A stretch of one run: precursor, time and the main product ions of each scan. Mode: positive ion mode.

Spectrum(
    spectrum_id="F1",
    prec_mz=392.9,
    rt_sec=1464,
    ions=[(112.5,42),(148.8,712),(149.9,351),(150.9,62),(163.8,51),(166.6,354),(167.7,226),(180.7,91),(260.2,282),(261.2,540),(278.6,460),(279.7,999),(280.8,49)]
)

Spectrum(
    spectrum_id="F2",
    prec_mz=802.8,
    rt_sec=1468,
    ions=[(394.9,300),(412.8,789),(442.9,339),(522.8,813),(525.7,151),(561.4,239),(645.5,470),(685.2,770),(722.7,369),(785.9,999),(787.0,398),(787.8,235),(800.9,376)]
)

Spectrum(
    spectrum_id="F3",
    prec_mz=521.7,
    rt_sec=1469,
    ions=[(222.7,50),(298.4,244),(299.6,56),(301.6,92),(312.5,66),(321.1,43),(333.6,136),(365.6,144),(376.9,67),(394.8,58),(395.5,252),(409.6,999),(446.7,49),(485.8,68),(504.6,159),(507.5,48),(521.8,204)]
)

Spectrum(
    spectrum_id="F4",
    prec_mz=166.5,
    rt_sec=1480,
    ions=[(108.7,99),(119.8,999),(120.8,418),(148.1,41),(148.8,363),(166.8,633)]
)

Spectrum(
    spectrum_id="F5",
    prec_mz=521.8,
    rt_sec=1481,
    ions=[(148.7,62),(222.8,101),(279.7,51),(297.7,204),(298.5,65),(312.3,60),(313.5,49),(314.5,80),(333.3,42),(365.6,179),(390.8,397),(395.4,269),(397.2,56),(407.7,43),(409.6,999),(504.1,81),(505.7,115),(522.1,145)]
)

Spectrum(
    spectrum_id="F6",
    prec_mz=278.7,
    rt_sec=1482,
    ions=[(148.8,340),(166.7,849),(180.6,40),(203.1,56),(203.8,101),(204.5,999),(214.7,40),(241.7,49),(247.1,51),(259.6,90),(260.7,327),(261.5,49),(278.9,471)]
)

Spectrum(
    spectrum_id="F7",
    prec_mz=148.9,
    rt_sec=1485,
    ions=[(58.9,18),(72.9,16),(85.9,15),(100.0,21),(104.8,49),(106.8,11),(107.8,15),(116.7,41),(119.9,11),(122.1,36),(125.0,9),(129.7,12),(132.5,24),(148.9,999)]
)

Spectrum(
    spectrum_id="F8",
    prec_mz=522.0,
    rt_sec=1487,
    ions=[(260.4,65),(287.7,65),(299.9,75),(333.3,58),(351.1,105),(390.7,999),(395.4,84),(399.4,94),(409.6,595),(494.0,50),(504.1,61),(505.6,65),(521.9,278)]
)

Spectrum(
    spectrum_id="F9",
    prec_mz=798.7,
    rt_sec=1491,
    ions=[(537.9,681),(570.2,919),(592.4,418),(638.8,708),(654.8,200),(693.8,965),(710.7,322),(763.1,999),(766.1,489)]
)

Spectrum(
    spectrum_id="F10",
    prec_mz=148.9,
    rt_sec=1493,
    ions=[(72.5,42),(85.8,88),(100.6,16),(102.5,14),(103.6,29),(104.7,26),(108.9,14),(116.6,44),(120.6,10),(132.7,78),(138.7,25),(147.0,12),(148.8,999)]
)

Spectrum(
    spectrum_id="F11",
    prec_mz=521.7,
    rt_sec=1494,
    ions=[(253.7,51),(296.6,47),(297.9,56),(300.4,145),(314.7,71),(318.9,45),(333.7,67),(350.6,54),(351.5,41),(365.0,53),(395.2,70),(396.0,96),(408.4,47),(409.7,999),(474.8,45),(503.8,79),(522.1,121)]
)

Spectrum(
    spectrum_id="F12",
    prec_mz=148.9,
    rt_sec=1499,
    ions=[(72.8,82),(85.8,26),(100.6,33),(104.8,42),(116.7,24),(120.4,18),(121.4,22),(131.0,10),(132.9,6),(134.3,17),(148.9,999)]
)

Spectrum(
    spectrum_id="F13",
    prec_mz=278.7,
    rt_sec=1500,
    ions=[(120.9,165),(148.8,362),(166.6,999),(197.6,121),(199.8,124),(201.7,87),(203.0,308),(203.9,205),(204.6,931),(206.8,73),(209.1,81),(221.7,68),(234.9,101),(241.9,289),(259.9,145),(260.7,380),(261.7,162),(278.9,344)]
)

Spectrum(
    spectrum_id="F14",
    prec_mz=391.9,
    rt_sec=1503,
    ions=[(148.9,696),(166.7,255),(180.6,56),(259.0,48),(260.3,517),(278.6,999)]
)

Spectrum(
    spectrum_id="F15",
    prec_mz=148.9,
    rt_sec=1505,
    ions=[(100.5,50),(104.9,44),(106.7,24),(116.6,92),(120.7,18),(121.8,35),(131.2,70),(134.3,23),(148.9,999)]
)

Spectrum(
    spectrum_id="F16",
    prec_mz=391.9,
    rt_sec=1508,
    ions=[(112.6,53),(148.9,741),(166.7,346),(180.5,49),(258.9,50),(260.3,605),(278.6,999)]
)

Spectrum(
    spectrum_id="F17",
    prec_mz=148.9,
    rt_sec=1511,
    ions=[(85.8,145),(99.6,57),(100.7,83),(103.9,35),(104.8,47),(116.5,32),(120.6,28),(130.6,43),(132.6,141),(133.3,26),(148.8,999)]
)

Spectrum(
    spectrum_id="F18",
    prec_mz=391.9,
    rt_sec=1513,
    ions=[(148.8,788),(162.8,47),(166.7,330),(180.5,52),(260.4,665),(278.6,999)]
)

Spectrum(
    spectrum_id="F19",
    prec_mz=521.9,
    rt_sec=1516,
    ions=[(221.6,111),(253.6,267),(297.4,246),(298.5,140),(299.4,106),(300.5,203),(301.5,223),(319.2,113),(333.5,108),(365.6,171),(390.8,419),(395.3,430),(408.6,98),(409.7,999),(502.6,360),(504.0,339),(504.8,92),(505.7,218)]
)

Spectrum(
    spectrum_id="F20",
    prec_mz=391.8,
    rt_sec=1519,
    ions=[(112.5,70),(148.9,645),(166.7,314),(180.6,62),(260.3,507),(278.6,999)]
)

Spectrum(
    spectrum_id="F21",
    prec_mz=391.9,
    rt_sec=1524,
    ions=[(112.5,61),(148.9,691),(166.7,311),(180.6,40),(260.3,512),(277.8,44),(278.7,999)]
)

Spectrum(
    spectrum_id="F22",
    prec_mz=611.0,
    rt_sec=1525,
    ions=[(238.6,43),(252.6,66),(284.6,92),(285.6,99),(298.4,262),(299.4,79),(354.6,781),(355.7,999),(370.8,54),(371.7,99),(372.9,68),(386.4,367),(387.4,204),(577.7,55),(593.2,84),(610.6,464),(611.2,94)]
)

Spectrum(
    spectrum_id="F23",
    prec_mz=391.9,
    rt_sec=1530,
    ions=[(112.6,43),(148.8,618),(166.7,268),(260.4,536),(278.6,999)]
)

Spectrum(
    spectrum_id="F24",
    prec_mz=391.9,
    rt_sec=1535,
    ions=[(112.5,46),(148.9,856),(162.9,47),(166.7,359),(180.6,60),(259.3,61),(260.3,556),(278.7,999)]
)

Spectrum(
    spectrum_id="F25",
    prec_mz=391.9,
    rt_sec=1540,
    ions=[(112.6,45),(148.9,798),(162.8,47),(166.6,273),(180.7,72),(259.4,57),(260.3,557),(278.6,999)]
)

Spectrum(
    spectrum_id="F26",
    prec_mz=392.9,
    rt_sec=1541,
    ions=[(113.7,60),(148.9,599),(149.9,305),(166.7,283),(167.6,75),(259.6,73),(260.6,374),(261.5,339),(278.7,447),(279.7,999),(280.7,65)]
)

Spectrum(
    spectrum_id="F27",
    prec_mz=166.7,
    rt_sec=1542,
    ions=[(119.8,923),(120.8,418),(134.8,85),(139.1,92),(147.0,52),(148.7,327),(149.6,102),(164.9,88),(166.8,999)]
)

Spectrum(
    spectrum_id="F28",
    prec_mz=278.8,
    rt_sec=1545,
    ions=[(115.9,49),(148.9,554),(166.6,999),(203.9,486),(204.6,728),(206.8,81),(236.8,60),(241.4,49),(259.8,74),(260.6,111),(264.8,72),(278.9,505)]
)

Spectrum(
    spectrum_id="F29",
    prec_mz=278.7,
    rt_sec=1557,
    ions=[(112.6,70),(147.1,251),(148.9,388),(165.8,126),(166.7,632),(180.9,57),(188.6,128),(189.7,44),(203.8,59),(204.6,999),(236.8,51),(260.7,223),(277.2,95),(278.9,409)]
)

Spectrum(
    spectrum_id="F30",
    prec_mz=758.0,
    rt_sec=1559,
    ions=[(236.9,56),(238.9,50),(266.7,55),(280.7,130),(282.4,41),(296.9,73),(298.3,999),(312.5,201),(324.7,50),(354.7,97),(358.3,251),(390.2,65),(428.7,408),(446.1,67),(502.7,592),(534.3,68)]
)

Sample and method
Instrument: LCQ Advantage
Study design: Pseudomonas aeruginosa PA14 was grown with or without the bile acid taurolithocholic acid (TLCA) to see how it alters specialized metabolism. Extracts were separated into fractions A-G and analysed by tandem MS, with media-only and media plus TLCA controls.
Run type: medium control
Treatment: taurolithocholic acid (TLCA)
Title: Biofilm inhibitor taurolithocholic acid alters colony morphology, specialized metabolism, and virulence of Pseudomonas aeruginosa
Keywords: Bile acids, biofilms, taurolithocholic acid
